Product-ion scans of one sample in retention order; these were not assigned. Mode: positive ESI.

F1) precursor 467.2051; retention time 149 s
m/z,RelativeIntensity
467.2064,100
450.1971,5
449.1966,21
324.1130,7
285.1016,5
241.1140,5

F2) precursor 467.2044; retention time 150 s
m/z,RelativeIntensity
467.2062,100
450.1974,9
449.1959,27
407.1841,2
325.1184,2
324.1130,7
285.1012,6
257.1066,3
241.1129,9
239.0967,3
210.0716,3

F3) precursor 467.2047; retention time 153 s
m/z,RelativeIntensity
467.2068,100
451.2010,1
450.1988,8
449.1965,21
410.1862,2
407.1840,1
368.1709,1
325.1148,2
324.1124,4
285.1020,4
282.1013,2
257.1075,2
241.1130,6
239.0975,2
224.0860,2

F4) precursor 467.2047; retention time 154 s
m/z,RelativeIntensity
467.2070,100
450.1980,7
449.1947,21
407.1795,2
324.1127,9
286.1029,2
285.1011,5
282.1009,2
241.1136,5
224.0881,2

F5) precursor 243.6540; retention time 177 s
m/z,RelativeIntensity
238.1334,8
237.1349,39
231.1265,5
230.1255,28
228.1824,6
228.1465,10
226.1672,10
212.1512,8
212.1143,7
211.1222,5
197.0934,10
184.0910,5
183.0890,29
181.1460,12
174.1068,7
173.1050,100
169.0980,5
167.1203,8

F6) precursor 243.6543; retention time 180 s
m/z,RelativeIntensity
238.1318,15
237.1354,50
231.1255,6
230.1255,36
228.1800,8
228.1463,9
226.1659,10
215.1059,7
212.1509,14
210.1376,9
209.1412,9
197.0939,13
183.0883,31
182.1472,7
181.1451,26
174.1059,9
173.1050,100
159.0770,6

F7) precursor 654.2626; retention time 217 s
m/z,RelativeIntensity
654.2641,100
652.2669,4
651.2134,3
636.2550,11
619.2253,5
608.2526,3
554.1612,6
539.2164,4
538.2158,3
537.2242,10
525.1910,3
471.1722,6
437.1475,4
419.1411,3
355.1190,3
339.0654,4
295.0727,5

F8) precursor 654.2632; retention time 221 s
m/z,RelativeIntensity
654.2651,100
652.2701,11
652.2175,7
651.3111,6
651.2136,15
636.2534,16
619.2269,6
606.2531,7
554.2467,5
538.2316,5
537.2226,10
293.0562,10

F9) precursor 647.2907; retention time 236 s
m/z,RelativeIntensity
647.2930,100
647.2332,5

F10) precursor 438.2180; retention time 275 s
m/z,RelativeIntensity
438.2194,15
435.2190,7
408.2007,5
407.1976,17
406.1937,100
256.0479,7

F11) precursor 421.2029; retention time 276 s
m/z,RelativeIntensity
421.2042,100
406.1935,5
404.1974,5
403.1935,15
378.1961,5
377.1901,14
348.1512,6
305.1094,8
277.1142,5
240.0854,7
239.0999,8
223.1050,9
196.0962,8
195.0744,4

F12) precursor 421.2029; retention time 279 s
m/z,RelativeIntensity
421.2043,100
403.1935,9
377.1904,13
360.1877,7
349.1574,6
348.1524,8
305.1098,6
278.1210,4
239.1011,12
223.1054,15
222.0963,9
207.1111,5
205.0940,4
196.0948,15
177.0765,6

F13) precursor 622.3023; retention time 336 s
m/z,RelativeIntensity
622.3113,100
604.3100,6
505.2283,9
440.2003,14
439.2143,13
406.2114,7
405.2099,43
340.1834,15
339.1963,5
305.1070,5
240.0854,10
239.1014,5
223.1059,10

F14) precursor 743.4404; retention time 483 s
m/z,RelativeIntensity
743.4425,100
545.3065,22
539.3527,24
511.3580,24
468.3175,46
440.3211,37
440.2856,34
369.2490,58
341.2535,71
341.2181,32
298.2128,20
276.1347,79
270.1818,57
242.1504,24
205.0973,27
199.1452,46
171.1508,30
171.1144,37

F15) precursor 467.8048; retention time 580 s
m/z,RelativeIntensity
467.8072,100
465.2281,9
459.7923,10
459.2953,15
454.8104,12
454.3103,29
453.8105,53
448.2890,8
445.2927,7
411.2663,7
397.7729,10
397.2676,9
262.9213,6
261.1612,13
233.1667,20
199.1805,7
185.1333,8
157.1357,7

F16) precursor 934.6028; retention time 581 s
m/z,RelativeIntensity
934.6074,100

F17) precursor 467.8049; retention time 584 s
m/z,RelativeIntensity
467.8060,100
466.2330,7
465.2265,9
459.7959,7
459.2975,6
454.8103,11
454.3115,18
453.8085,31
448.2898,10
411.2667,8
397.2689,8
262.1635,6
261.1602,8
234.1679,7
233.1649,16
199.1822,6
185.1293,7
157.1359,8

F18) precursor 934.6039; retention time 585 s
m/z,RelativeIntensity
934.6072,100
226.9525,5

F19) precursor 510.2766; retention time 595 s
m/z,RelativeIntensity
510.2777,100
506.2661,6
488.2954,11

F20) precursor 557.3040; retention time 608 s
m/z,RelativeIntensity
555.2485,30
554.2419,100
439.7427,34
431.2372,13
430.7394,25
422.2359,15
421.7318,15
412.7283,18
392.1996,13
295.1304,20
246.1503,35
232.1333,28
221.0940,15
211.1489,16
164.0917,29
146.0835,47

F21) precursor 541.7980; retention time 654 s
m/z,RelativeIntensity
541.8001,100
539.7920,2
539.2499,2
538.7920,6
538.2478,2
516.8154,2
200.9545,2

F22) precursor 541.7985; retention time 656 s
m/z,RelativeIntensity
541.8008,100
539.7894,1
539.2911,2
539.2486,2
538.7904,2
538.2457,3
200.9523,1

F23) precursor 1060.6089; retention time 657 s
m/z,RelativeIntensity
1061.0647,3
1060.6132,100

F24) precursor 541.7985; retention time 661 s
m/z,RelativeIntensity
541.8006,100
538.7923,2
200.9535,4

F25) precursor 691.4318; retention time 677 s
m/z,RelativeIntensity
691.4346,100
675.4119,2
674.4102,2
635.3741,2
461.3093,3
353.1811,3

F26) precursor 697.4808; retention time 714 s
m/z,RelativeIntensity
368.2974,5
367.2942,16
339.3014,8
331.1965,11
315.1737,7
314.1711,57
313.1862,100
298.1460,12
297.1441,67
296.1591,10
257.2674,5
256.2642,30
240.0981,26
239.1145,5
203.1400,27
195.0771,6
187.1161,5
186.1138,43

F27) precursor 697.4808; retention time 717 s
m/z,RelativeIntensity
441.2448,5
408.1752,7
367.2943,18
339.3000,8
331.1983,17
315.1740,7
314.1707,44
313.1871,100
298.1472,5
297.1438,62
296.1612,13
257.2676,8
256.2633,37
240.0987,24
221.0860,13
204.1429,7
203.1400,15
186.1148,37

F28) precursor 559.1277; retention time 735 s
m/z,RelativeIntensity
559.1283,100
554.8723,8
356.0695,5
355.0711,9
283.0487,7
282.0505,7
281.0512,11
268.9973,9
267.9996,5
266.9999,9
225.0640,5
223.0655,8
216.9419,12
208.0341,6
207.0335,6

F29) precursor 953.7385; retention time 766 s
m/z,RelativeIntensity
953.7432,100
298.2975,5
297.2960,7
263.0963,4
200.9528,5

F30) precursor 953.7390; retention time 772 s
m/z,RelativeIntensity
953.7442,100
951.6564,3
445.3382,3
431.2813,3
411.1862,4
297.2965,7
226.9511,6

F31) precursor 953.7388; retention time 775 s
m/z,RelativeIntensity
953.7434,100
951.6528,4
530.4349,3
432.2888,3
311.3127,3
297.2953,4
226.9510,5
200.9542,5

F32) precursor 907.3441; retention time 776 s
m/z,RelativeIntensity
907.3474,100
515.1918,1
355.0672,1
266.9999,1
226.9532,1
200.9539,1
158.9647,1

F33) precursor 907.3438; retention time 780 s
m/z,RelativeIntensity
907.3477,100
226.9501,5
200.9545,3
158.9674,2

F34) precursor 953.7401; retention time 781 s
m/z,RelativeIntensity
953.7440,100
949.8199,2
431.2808,3
315.3077,2
298.2977,3
297.2964,3
226.9523,2
200.9520,4
158.9673,5

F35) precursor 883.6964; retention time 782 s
m/z,RelativeIntensity
883.7003,100
881.7036,36
881.6113,4
413.2621,6
226.9502,7
200.9530,8
158.9654,8

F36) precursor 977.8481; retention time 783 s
m/z,RelativeIntensity
977.8512,100
939.8510,3
413.2646,3
226.9506,7
200.9523,3
158.9684,4

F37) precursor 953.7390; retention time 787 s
m/z,RelativeIntensity
953.7441,100
529.4272,3
315.3068,2
297.2968,2
226.9512,3
216.9414,2
200.9531,3
179.0024,2
158.9676,2

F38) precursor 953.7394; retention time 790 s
m/z,RelativeIntensity
953.7430,100
949.8208,2
547.4359,1
530.4321,2
529.4301,2
445.3337,1
431.2865,1
315.3047,2
311.3123,2
298.2986,1
297.2971,4
277.1455,1
263.0935,2
226.9527,3
200.9543,2
194.9973,2
193.0552,3
158.9671,2

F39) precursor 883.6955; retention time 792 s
m/z,RelativeIntensity
883.6999,100
881.7025,36
413.2621,3
226.9515,4
200.9531,5
158.9652,3

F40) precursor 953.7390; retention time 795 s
m/z,RelativeIntensity
953.7434,100
951.8773,2
951.7209,1
949.8195,2
697.6093,1
530.4280,2
529.4286,2
445.3342,1
329.3213,2
311.3165,1
297.2967,3
277.1478,2
226.9515,2
200.9523,4
193.0550,2
158.9666,2

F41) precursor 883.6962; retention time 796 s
m/z,RelativeIntensity
883.6997,100
881.7034,34
783.6908,5
336.9251,4
226.9522,3
200.9526,6
158.9671,3

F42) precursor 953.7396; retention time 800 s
m/z,RelativeIntensity
953.7433,100
698.6135,2
530.4313,1
529.4257,2
381.3924,1
311.3124,3
298.3008,1
297.2974,4
263.0935,1
226.9530,3
200.9533,3
193.0541,2
158.9660,2

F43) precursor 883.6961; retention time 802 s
m/z,RelativeIntensity
883.6995,100
881.7023,34
336.9278,3
226.9517,7
200.9548,6
158.9653,3

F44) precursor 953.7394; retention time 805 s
m/z,RelativeIntensity
953.7433,100
530.4266,2
315.3047,2
298.3018,1
297.2967,4
237.0812,1
226.9515,3
200.9527,2
193.0559,2
179.0025,2

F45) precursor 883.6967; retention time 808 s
m/z,RelativeIntensity
883.7000,100
881.7043,38
783.6872,3
478.8745,3
310.9286,4
226.9524,4
200.9526,3
158.9659,3

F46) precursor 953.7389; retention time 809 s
m/z,RelativeIntensity
953.7435,100
951.8690,1
698.6091,1
531.4193,1
530.4296,1
529.4234,1
315.3061,1
311.3116,2
297.2993,1
278.1499,2
277.1477,1
237.0780,1
226.9520,2
200.9529,2
194.0569,1
193.0529,1
179.0038,1
158.9653,2

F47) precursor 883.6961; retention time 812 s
m/z,RelativeIntensity
883.6996,100
881.7039,37
881.6039,3
783.6862,5
772.6692,4
226.9516,4
200.9518,7
158.9667,6

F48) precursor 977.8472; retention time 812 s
m/z,RelativeIntensity
977.8513,100
940.8566,2
939.8597,3
938.8586,5
937.8542,2
226.9514,5
200.9542,3

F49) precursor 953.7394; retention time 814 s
m/z,RelativeIntensity
953.7436,100
950.8240,1
949.8217,1
548.4306,1
445.3314,2
315.3093,1
311.3137,2
298.3014,2
297.2975,4
237.0790,5
226.9516,2
200.9523,2
193.0542,1
179.0020,1
158.9704,1

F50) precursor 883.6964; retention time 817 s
m/z,RelativeIntensity
883.7004,100
881.7021,34
783.6862,3
226.9523,5
200.9537,7

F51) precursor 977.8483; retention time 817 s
m/z,RelativeIntensity
977.8515,100
940.8618,2
939.8614,2
938.8647,2
937.8574,2
226.9516,3
200.9522,3

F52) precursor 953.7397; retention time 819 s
m/z,RelativeIntensity
953.7438,100
601.4850,1
529.4283,1
445.3348,2
312.3160,1
311.3148,1
311.0998,1
297.2971,3
277.1472,1
239.0773,1
238.0800,4
237.0798,12
226.9518,2
207.0687,1
200.9542,2
193.0547,2
163.0619,2
158.9675,1

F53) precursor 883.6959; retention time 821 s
m/z,RelativeIntensity
883.7004,100
881.7032,42
478.8815,3
336.9240,2
226.9512,6
200.9531,6

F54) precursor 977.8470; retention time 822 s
m/z,RelativeIntensity
977.8531,100
940.8655,2
939.8659,3
938.8611,5
937.8570,3
226.9524,4
200.9531,3
158.9659,2

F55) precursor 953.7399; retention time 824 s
m/z,RelativeIntensity
953.7441,100
951.8793,1
951.8217,1
951.7306,1
949.8206,1
530.4311,1
529.4266,1
445.3312,2
431.2820,2
315.3057,2
311.3121,2
297.2970,5
277.1461,1
238.0818,2
237.0794,7
226.9523,3
200.9541,1
158.9646,1

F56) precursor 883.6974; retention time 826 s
m/z,RelativeIntensity
883.7018,100
881.7061,39
783.6907,3
226.9539,4
216.9414,3
200.9525,4
174.9554,3

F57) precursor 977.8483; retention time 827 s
m/z,RelativeIntensity
977.8524,100
939.8595,3
938.8651,3
937.8636,3
226.9529,3
200.9532,2

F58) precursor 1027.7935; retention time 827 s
m/z,RelativeIntensity
1027.7991,100
1025.8007,54
1022.8575,4
603.4905,5
226.9518,6
200.9533,11
158.9676,4

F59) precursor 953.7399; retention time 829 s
m/z,RelativeIntensity
953.7432,100
531.4228,2
446.3382,1
445.3363,1
431.2808,1
381.3899,1
315.3081,1
311.3122,2
297.2962,3
278.1510,1
277.1460,1
237.0792,3
226.9528,2
200.9530,2
193.0548,1
193.0158,1
179.0026,2
158.9675,2

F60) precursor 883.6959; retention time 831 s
m/z,RelativeIntensity
883.6991,100
881.7028,38
772.6693,3
200.9536,5
158.9669,3

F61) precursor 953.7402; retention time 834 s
m/z,RelativeIntensity
953.7435,100
950.8190,1
698.6134,1
547.4344,1
546.8563,1
531.4340,1
529.4296,1
478.8772,1
431.2799,2
311.3123,1
298.2986,1
297.2973,3
277.1464,1
237.0799,2
226.9516,2
200.9526,2
193.0536,1
179.0037,1

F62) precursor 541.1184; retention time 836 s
m/z,RelativeIntensity
541.1197,100
417.0342,3
415.0345,2
342.0185,2
328.9643,4
327.9652,4
326.9661,4
299.0616,3
285.0485,2
284.0494,3
283.0490,11
282.0520,14
281.0517,17
221.0849,3
200.9530,3
149.0656,2
148.0692,2
147.0680,6

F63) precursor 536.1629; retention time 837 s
m/z,RelativeIntensity
415.0356,12
342.0168,5
341.0171,11
328.9637,4
327.9657,6
326.9656,27
299.0626,12
283.0490,13
282.0517,28
281.0514,100
265.0208,5
221.0856,11
207.0337,7
147.0682,26

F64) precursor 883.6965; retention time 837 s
m/z,RelativeIntensity
883.7010,100
881.7059,35
783.6943,3
226.9518,4
200.9535,4
158.9670,3

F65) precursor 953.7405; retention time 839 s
m/z,RelativeIntensity
953.7438,100
951.8765,1
950.8218,1
891.3499,1
530.4269,1
529.4293,2
478.8790,1
311.3150,1
298.2978,1
297.2965,4
277.1465,1
237.0781,2
226.9529,2
200.9537,2
193.0559,1
179.0019,2

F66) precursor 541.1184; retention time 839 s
m/z,RelativeIntensity
541.1198,100
417.0369,3
416.0368,4
345.9727,3
341.0169,4
328.9642,3
327.9647,3
326.9654,4
300.0615,4
299.0634,3
284.0500,3
283.0484,17
282.0519,13
281.0511,21
267.0165,3
221.0853,4
200.9529,16
147.0673,10

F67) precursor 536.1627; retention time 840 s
m/z,RelativeIntensity
416.0354,7
415.0356,13
341.0167,14
328.9626,6
327.9671,6
326.9659,20
300.0630,5
299.0619,17
283.0493,8
282.0526,24
281.0516,100
265.0196,5
223.0670,5
221.0846,14
207.0350,4
190.9434,5
149.0471,4
147.0684,21

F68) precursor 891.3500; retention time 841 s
m/z,RelativeIntensity
891.3538,100
887.7016,1
886.7010,1
885.7045,1
785.6851,1
784.6910,1
783.6907,4
500.2084,1
499.2018,1
416.1454,1
415.1420,5
263.0837,1
226.9526,1
216.9420,1
200.9544,2

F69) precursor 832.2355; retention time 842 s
m/z,RelativeIntensity
429.0880,9
416.0361,7
415.0350,19
400.9836,9
357.0671,14
356.0704,30
355.0696,100
342.0177,7
341.0177,30
326.9662,7
283.0498,8
282.0524,10
281.0514,61
266.9996,21
222.0862,12
221.0853,49
207.0334,13
147.0685,17

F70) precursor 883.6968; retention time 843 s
m/z,RelativeIntensity
883.7008,100
881.7036,43
783.6926,5
673.2487,4
633.2163,5
546.8674,5
352.9143,5
226.9507,7
158.9662,4

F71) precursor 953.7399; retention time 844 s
m/z,RelativeIntensity
953.7432,100
949.8187,1
891.3501,2
698.6250,2
697.6177,1
530.4269,1
529.4253,3
445.3327,3
431.2837,1
312.3151,1
298.2986,1
297.2969,3
277.1485,1
267.0352,1
237.0811,2
226.9511,2
200.9537,2
193.0539,1

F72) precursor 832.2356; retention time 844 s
m/z,RelativeIntensity
429.0879,6
415.0362,14
400.9836,7
357.0677,15
356.0702,24
355.0692,100
342.0183,7
341.0175,21
326.9646,6
299.0608,8
283.0498,6
282.0522,11
281.0511,54
266.9989,17
222.0857,7
221.0851,42
207.0333,15
147.0681,13

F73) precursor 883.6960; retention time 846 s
m/z,RelativeIntensity
883.6999,100
881.7042,34
783.6846,3
200.9511,4

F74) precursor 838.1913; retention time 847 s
m/z,RelativeIntensity
838.1948,100
415.0347,9
357.0672,25
356.0702,32
355.0693,35
343.0155,9
342.0173,10
341.0179,12
283.0489,15
282.0512,16
281.0512,25
268.9957,7
266.9996,10
223.0827,10
222.0860,11
221.0854,25
207.0334,10
147.0679,9

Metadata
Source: Streptomyces
MS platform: Bruker maXis ESI Quadrupole TOF
Preparation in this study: Strains grown on YPM agar up to 14 days; agar cores extracted with MeOH, SPE (Evolute ABN), C18 UPLC with water/MeOH 0.1% formic acid gradient, Bruker maXis Q-TOF positive ESI, m/z 150-1550.
Run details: material: agar culture extract; medium: YPM agar; extract: methanol, solid phase extraction
Accession: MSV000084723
